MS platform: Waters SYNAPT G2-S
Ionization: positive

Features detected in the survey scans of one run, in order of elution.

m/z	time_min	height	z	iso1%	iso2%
489.193	12.68	3.6e2	-	-	-
400.218	12.68	3.5e2	-	-	-
136.076	12.68	2.9e2	-	-	-
663.453	12.74	1.7e3	-	-	-
375.214	12.74	1.6e3	1	20	19
125.108	12.74	1.4e3	-	-	-
137.108	12.74	1.0e3	-	-	-
287.148	12.74	6.6e2	-	-	-
192.138	12.74	4.0e2	-	-	-
303.104	12.74	4.0e2	-	-	-
284.331	12.74	3.2e2	-	-	-
429.316	12.74	3.1e2	-	-	-
604.786	12.74	1.9e2	-	-	-
122.097	12.82	1.9e3	-	-	-
178.134	12.82	5.7e2	-	-	-
318.124	12.82	4.5e2	-	-	-
175.099	12.82	3.9e2	-	-	-
289.152	12.82	3.6e2	-	-	-
231.085	12.82	2.4e2	-	-	-
175.132	12.88	6.1e2	-	-	-
333.094	12.88	5.8e2	-	-	-
325.271	12.88	4.3e2	-	-	-
214.112	12.88	4.1e2	-	-	-
272.153	12.88	3.9e2	-	-	-
188.118	12.88	3.8e2	-	-	-
273.132	12.88	3.8e2	-	-	-
337.236	12.88	3.7e2	-	-	-
350.268	12.88	3.5e2	-	-	-
141.984	12.88	3.5e2	-	-	-
259.151	12.94	4.2e2	-	-	-
166.134	12.94	3.1e2	-	-	-
159.101	12.94	2.8e2	-	-	-
173.107	12.94	2.8e2	-	-	-
140.083	12.94	2.1e2	-	-	-
273.167	13.02	3.1e3	1	20	-
110.072	13.02	1.0e3	-	-	-
139.089	13.02	4.1e2	-	-	-
206.131	13.02	2.9e2	-	-	-
231.099	13.02	2.3e2	-	-	-
467.205	13.07	2.0e3	1	28	-
483.178	13.07	1.6e3	1	16	-
139.915	13.07	7.7e2	-	-	-
154.098	13.07	4.6e2	-	-	-
333.152	13.07	4.1e2	-	-	-
257.100	13.07	2.7e2	-	-	-
124.076	13.07	2.6e2	-	-	-
610.179	13.15	9.2e2	-	-	-
107.967	13.15	7.2e2	-	-	-
399.178	13.15	6.9e2	-	-	-
379.916	13.15	6.5e2	-	-	-
412.851	13.15	6.0e2	-	-	-
305.156	13.15	5.7e2	-	-	-
415.153	13.15	5.1e2	-	-	-
386.843	13.15	4.4e2	-	-	-
232.897	13.21	3.0e3	-	-	-
368.871	13.21	1.9e3	-	-	-
248.871	13.21	1.8e3	-	-	-
478.836	13.21	1.4e3	-	-	-
146.981	13.21	1.3e3	-	-	-
112.896	13.21	1.1e3	-	-	-
410.849	13.21	1.1e3	-	-	-
234.894	13.21	1.1e3	-	-	-
259.916	13.21	1.1e3	-	-	-
463.876	13.21	9.7e2	-	-	-
395.889	13.21	8.5e2	-	-	-
123.941	13.21	7.3e2	-	-	-
218.920	13.21	7.0e2	-	-	-
698.777	13.21	6.8e2	-	-	-
264.844	13.21	6.4e2	-	-	-
740.758	13.21	6.0e2	-	-	-
453.847	13.21	5.9e2	-	-	-
297.241	13.21	5.6e2	-	-	-
630.792	13.21	5.5e2	-	-	-
114.894	13.21	5.3e2	-	-	-
157.084	13.21	5.2e2	-	-	-
411.864	13.21	4.8e2	-	-	-
342.863	13.21	4.1e2	-	-	-
400.817	13.21	3.3e2	-	-	-
144.983	13.29	3.3e3	-	-	-
174.938	13.29	3.0e3	-	-	-
802.795	13.29	2.8e3	-	-	-
105.954	13.29	2.7e3	-	-	-
666.822	13.29	2.6e3	-	-	-
734.808	13.29	2.6e3	-	-	-
770.847	13.29	2.5e3	-	-	-
310.913	13.29	2.4e3	-	-	-
758.220	13.29	2.4e3	-	-	-
598.836	13.29	2.3e3	-	-	-
530.848	13.29	1.9e3	-	-	-
436.858	13.29	1.8e3	-	-	-
216.922	13.29	1.7e3	-	-	-
776.795	13.29	1.7e3	-	-	-
708.809	13.29	1.6e3	-	-	-
640.820	13.29	1.6e3	-	-	-
420.883	13.29	1.6e3	-	-	-
750.784	13.29	1.5e3	-	-	-
326.886	13.29	1.4e3	-	-	-
158.097	13.29	1.4e3	-	-	-
818.767	13.29	1.4e3	-	-	-
294.938	13.29	1.4e3	-	-	-
274.873	13.29	1.3e3	-	-	-
656.792	13.29	1.1e3	-	-	-
614.810	13.29	1.1e3	-	-	-
828.807	13.29	1.1e3	-	-	-
572.833	13.29	1.1e3	-	-	-
504.845	13.29	1.1e3	-	-	-
546.822	13.29	1.1e3	-	-	-
190.912	13.29	1.0e3	-	-	-
384.845	13.29	9.7e2	-	-	-
124.922	13.29	8.9e2	-	-	-
438.856	13.29	8.8e2	-	-	-
341.266	13.29	8.8e2	-	-	-
719.519	13.29	8.0e2	-	-	-
250.868	13.29	7.9e2	-	-	-
275.888	13.29	7.1e2	-	-	-
201.110	13.29	6.9e2	-	-	-
531.863	13.29	6.7e2	-	-	-
556.860	13.29	6.6e2	-	-	-
380.898	13.29	6.0e2	-	-	-
642.815	13.29	5.8e2	-	-	-
134.072	13.29	5.5e2	-	-	-
286.951	13.29	5.0e2	-	-	-
139.087	13.29	4.7e2	-	-	-
398.241	13.29	4.5e2	-	-	-
683.809	13.29	4.4e2	-	-	-
658.796	13.29	4.3e2	-	-	-
588.806	13.29	4.3e2	-	-	-
672.766	13.29	3.9e2	-	-	-
249.048	13.29	3.8e2	-	-	-
148.087	13.35	2.9e3	-	-	-
213.111	13.35	2.9e3	-	-	-
125.071	13.35	1.1e3	-	-	-
181.107	13.35	3.7e2	-	-	-
101.965	13.41	2.3e3	-	-	-
145.955	13.41	1.9e3	-	-	-
465.172	13.41	1.7e3	-	-	-
104.955	13.41	1.6e3	-	-	-
122.964	13.49	2.7e3	-	-	-
156.891	13.49	2.3e3	-	-	-
108.962	13.49	1.7e3	-	-	-
133.064	13.49	1.4e3	-	-	-
225.912	13.49	9.0e2	-	-	-
154.967	13.49	8.0e2	-	-	-
113.941	13.49	5.6e2	-	-	-
109.961	13.49	4.9e2	-	-	-
125.955	13.49	3.6e2	-	-	-
129.980	13.49	3.4e2	-	-	-
202.895	13.49	3.0e2	-	-	-
193.930	13.55	5.9e2	-	-	-
258.863	13.55	5.7e2	-	-	-
220.112	13.55	5.7e2	-	-	-
139.962	13.55	5.7e2	-	-	-
123.041	13.55	4.0e2	-	-	-
134.942	13.55	3.5e2	-	-	-
153.949	13.55	1.7e2	-	-	-
160.965	13.63	7.8e2	-	-	-
112.979	13.63	5.8e2	-	-	-
221.895	13.63	3.8e2	-	-	-
154.991	13.63	3.6e2	-	-	-
130.008	13.63	3.4e2	-	-	-
244.916	13.63	3.2e2	-	-	-
111.969	13.68	1.7e3	-	-	-
115.979	13.68	6.7e2	-	-	-
132.954	13.68	5.9e2	-	-	-
218.913	13.68	2.8e2	-	-	-
136.462	13.76	5.9e2	-	-	-
127.979	13.76	5.1e2	-	-	-
176.934	13.76	3.8e2	-	-	-
211.434	13.76	3.0e2	-	-	-
199.944	13.76	3.0e2	-	-	-
347.817	13.76	2.9e2	-	-	-
297.832	13.76	2.8e2	-	-	-
396.787	13.76	2.7e2	-	-	-
142.967	13.82	2.7e3	-	-	-
149.907	13.82	1.3e3	-	-	-
234.862	13.82	1.3e3	-	-	-
135.992	13.82	1.2e3	-	-	-
145.930	13.82	8.5e2	-	-	-
219.899	13.82	8.3e2	-	-	-
197.914	13.82	6.9e2	-	-	-
172.863	13.82	6.4e2	-	-	-
173.930	13.82	6.1e2	-	-	-
196.410	13.82	5.1e2	-	-	-
173.870	13.82	3.3e2	-	-	-
313.884	13.82	3.3e2	-	-	-
369.833	13.82	3.1e2	-	-	-
187.406	13.82	2.9e2	-	-	-
259.885	13.82	2.9e2	-	-	-
172.977	13.87	2.2e3	-	-	-
262.857	13.87	1.7e3	-	-	-
411.756	13.87	1.2e3	1	37	-
357.842	13.87	8.7e2	-	-	-
210.940	13.87	8.2e2	-	-	-
216.933	13.87	5.3e2	-	-	-
260.888	13.87	4.2e2	-	-	-
192.936	13.87	4.1e2	-	-	-
197.902	13.87	4.0e2	-	-	-
337.859	13.87	4.0e2	-	-	-
240.391	13.87	3.8e2	-	-	-
269.873	13.87	3.5e2	-	-	-
263.872	13.87	3.3e2	-	-	-
293.853	13.87	3.3e2	-	-	-
156.993	13.87	3.0e2	-	-	-
128.951	13.87	2.6e2	-	-	-
275.888	13.95	1.5e3	-	-	-
303.882	13.95	7.3e2	-	-	-
392.818	13.95	6.5e2	-	-	-
322.890	13.95	6.5e2	-	-	-
445.804	13.95	5.6e2	-	-	-
219.927	13.95	4.7e2	-	-	-
425.789	13.95	4.1e2	-	-	-
238.938	13.95	3.9e2	-	-	-
183.957	13.95	3.0e2	-	-	-
379.788	13.95	2.9e2	-	-	-
174.878	13.95	2.7e2	-	-	-
220.924	13.95	2.5e2	-	-	-
129.015	13.95	1.8e2	-	-	-
180.916	13.95	1.8e2	-	-	-
271.914	13.95	1.7e2	-	-	-
226.908	13.95	1.5e2	-	-	-
131.951	14.01	2.0e3	-	-	-
276.884	14.01	9.2e2	-	-	-
218.867	14.01	9.2e2	-	-	-
138.961	14.01	5.6e2	-	-	-
217.859	14.01	5.2e2	-	-	-
453.784	14.01	5.1e2	-	-	-
206.949	14.01	4.0e2	-	-	-
291.862	14.01	3.7e2	-	-	-
234.942	14.01	2.7e2	-	-	-
259.865	14.01	2.5e2	-	-	-
409.762	14.01	2.4e2	-	-	-
394.854	14.01	2.1e2	-	-	-
103.009	14.01	1.4e2	-	-	-
402.809	14.09	3.8e2	-	-	-
242.892	14.09	3.7e2	-	-	-
227.950	14.09	3.3e2	-	-	-
183.922	14.09	2.7e2	-	-	-
231.959	14.09	2.3e2	-	-	-
302.888	14.09	2.2e2	-	-	-
358.842	14.09	2.2e2	-	-	-
192.929	14.15	6.9e2	-	-	-
348.886	14.15	4.5e2	-	-	-
192.913	14.15	2.6e2	-	-	-
161.096	14.15	1.8e2	-	-	-
226.952	14.15	1.8e2	-	-	-
136.922	14.15	1.7e2	-	-	-
219.931	14.22	8.0e2	-	-	-
266.914	14.22	7.4e2	-	-	-
177.902	14.22	7.2e2	-	-	-
326.869	14.22	3.4e2	-	-	-
325.869	14.22	3.3e2	-	-	-
311.836	14.22	2.7e2	-	-	-
375.851	14.28	5.5e2	-	-	-
110.961	14.28	5.2e2	-	-	-
193.931	14.28	5.2e2	-	-	-
408.788	14.28	3.5e2	-	-	-
280.100	14.28	2.9e2	-	-	-
128.953	14.28	2.0e2	-	-	-
250.839	14.28	2.0e2	-	-	-
152.980	14.34	2.3e2	-	-	-
339.834	14.34	2.3e2	-	-	-
164.920	14.34	2.1e2	-	-	-
271.905	14.34	1.8e2	-	-	-
216.939	14.42	3.4e2	-	-	-
116.928	14.42	2.1e2	-	-	-
199.895	14.42	1.6e2	-	-	-
183.925	14.47	3.2e2	-	-	-
289.910	14.47	3.0e2	-	-	-
248.906	14.47	2.8e2	-	-	-
260.904	14.47	1.3e2	-	-	-
220.932	14.55	2.9e2	-	-	-
194.946	14.61	2.9e2	-	-	-
193.952	14.61	2.8e2	-	-	-
211.940	14.61	2.4e2	-	-	-
176.933	14.61	2.1e2	-	-	-
